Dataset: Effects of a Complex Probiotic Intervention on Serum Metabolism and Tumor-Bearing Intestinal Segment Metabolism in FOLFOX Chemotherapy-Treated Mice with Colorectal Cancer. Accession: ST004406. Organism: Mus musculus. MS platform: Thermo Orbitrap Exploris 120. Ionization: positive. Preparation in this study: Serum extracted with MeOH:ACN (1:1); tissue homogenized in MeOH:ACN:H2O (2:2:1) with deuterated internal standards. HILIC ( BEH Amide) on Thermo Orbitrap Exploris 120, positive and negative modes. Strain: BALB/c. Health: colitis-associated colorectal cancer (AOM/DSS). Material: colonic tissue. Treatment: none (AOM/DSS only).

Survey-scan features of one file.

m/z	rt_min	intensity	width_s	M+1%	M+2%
381.878	3.40	1.6e5	7	-	-
932.702	3.40	1.5e5	7	-	-
372.887	3.40	1.3e5	11	-	-
526.883	3.41	1.2e6	9	14	-
508.846	3.41	1.1e6	9	-	-
464.882	3.41	9.2e5	9	-	-
203.139	3.41	8.4e5	4	-	-
592.829	3.41	8.0e5	9	20	-
530.828	3.41	6.1e5	9	-	-
425.859	3.41	5.3e5	8	-	-
160.133	3.41	5.2e5	7	-	-
782.775	3.41	3.7e5	7	-	-
760.793	3.41	3.7e5	7	-	-
882.814	3.41	3.5e5	8	47	-
1136.741	3.41	3.1e5	5	-	-
203.102	3.41	2.9e5	4	-	-
403.877	3.41	2.8e5	7	-	-
1074.738	3.41	2.7e5	7	-	-
928.756	3.41	2.3e5	6	-	-
465.852	3.41	2.2e5	5	-	-
85.028	3.41	1.8e5	3	-	-
154.084	3.41	1.8e5	7	-	-
864.782	3.41	1.8e5	7	-	-
612.831	3.41	1.7e5	8	-	-
217.104	3.41	1.7e5	10	-	-
959.754	3.41	1.6e5	7	-	-
696.816	3.41	1.6e5	7	-	-
302.974	3.41	1.5e5	20	-	-
653.849	3.41	1.5e5	5	-	-
261.130	3.41	1.4e5	10	-	-
531.825	3.41	1.3e5	5	-	-
954.683	3.41	1.3e5	7	-	-
418.856	3.41	1.2e5	8	-	-
332.895	3.42	2.7e5	18	-	-
655.827	3.42	2.5e5	8	-	-
441.891	3.42	2.5e5	8	-	-
462.820	3.42	1.7e5	5	-	-
648.820	3.42	1.5e5	4	-	-
483.901	3.42	1.3e5	8	-	-
440.838	3.42	1.2e5	6	-	-
319.895	3.43	1.1e6	13	-	-
359.888	3.43	5.2e5	11	-	-
356.856	3.43	3.6e5	13	-	-
335.927	3.43	3.3e5	14	-	-
260.197	3.43	3.2e5	5	-	-
396.849	3.43	1.9e5	14	-	-
438.859	3.43	1.8e5	13	-	-
487.862	3.43	1.6e5	11	-	-
507.862	3.43	1.5e5	8	-	-
227.139	3.43	1.2e5	3	-	-
509.843	3.43	1.2e5	9	-	-
204.098	3.44	1.7e5	3	-	-
144.102	3.45	9.3e5	3	-	-
187.108	3.45	6.8e5	3	-	-
246.156	3.45	6.5e5	17	-	-
274.187	3.45	5.0e5	5	-	-
288.203	3.45	4.3e5	9	-	-
227.114	3.45	4.1e5	15	-	-
261.144	3.45	2.3e5	5	-	-
153.063	3.45	1.2e5	7	-	-
126.102	3.46	1.2e6	12	8	-
129.066	3.46	8.0e5	7	-	-
331.932	3.46	4.4e5	5	-	-
102.066	3.46	2.5e5	10	-	-
371.924	3.46	2.3e5	5	-	-
265.960	3.46	2.3e5	5	-	-
234.108	3.46	2.3e5	4	-	-
347.963	3.46	2.1e5	6	-	-
307.970	3.46	1.9e5	7	-	-
437.896	3.46	1.9e5	5	-	-
125.082	3.46	1.5e5	8	-	-
120.003	3.46	1.4e5	6	-	-
413.935	3.46	1.3e5	5	-	-
75.055	3.47	2.3e5	12	-	-
76.039	3.47	1.6e5	10	-	-
173.103	3.47	1.5e5	14	-	-
182.092	3.47	1.3e5	12	-	-
99.055	3.49	1.3e6	5	-	-
246.119	3.49	6.1e5	4	-	-
127.123	3.49	3.9e5	16	-	-
84.081	3.49	3.6e5	14	-	-
131.081	3.49	3.6e5	5	-	-
190.143	3.49	3.2e5	4	-	-
295.934	3.49	2.9e5	17	-	-
160.097	3.49	2.4e5	15	-	-
104.066	3.49	2.2e5	5	-	-
281.149	3.49	2.1e5	3	-	-
103.068	3.49	1.3e5	3	-	-
244.129	3.50	1.9e6	3	9	-
129.139	3.50	1.3e5	15	-	-
213.931	3.50	1.2e5	12	-	-
166.053	3.51	5.5e5	4	-	-
253.923	3.51	3.6e5	15	-	-
231.145	3.51	3.5e5	3	-	-
270.156	3.51	3.0e5	5	-	-
284.160	3.51	2.8e5	5	-	-
125.107	3.51	2.0e5	14	-	-
130.159	3.51	1.7e5	18	-	-
190.992	3.51	1.7e5	3	-	-
132.066	3.51	1.7e5	9	-	-
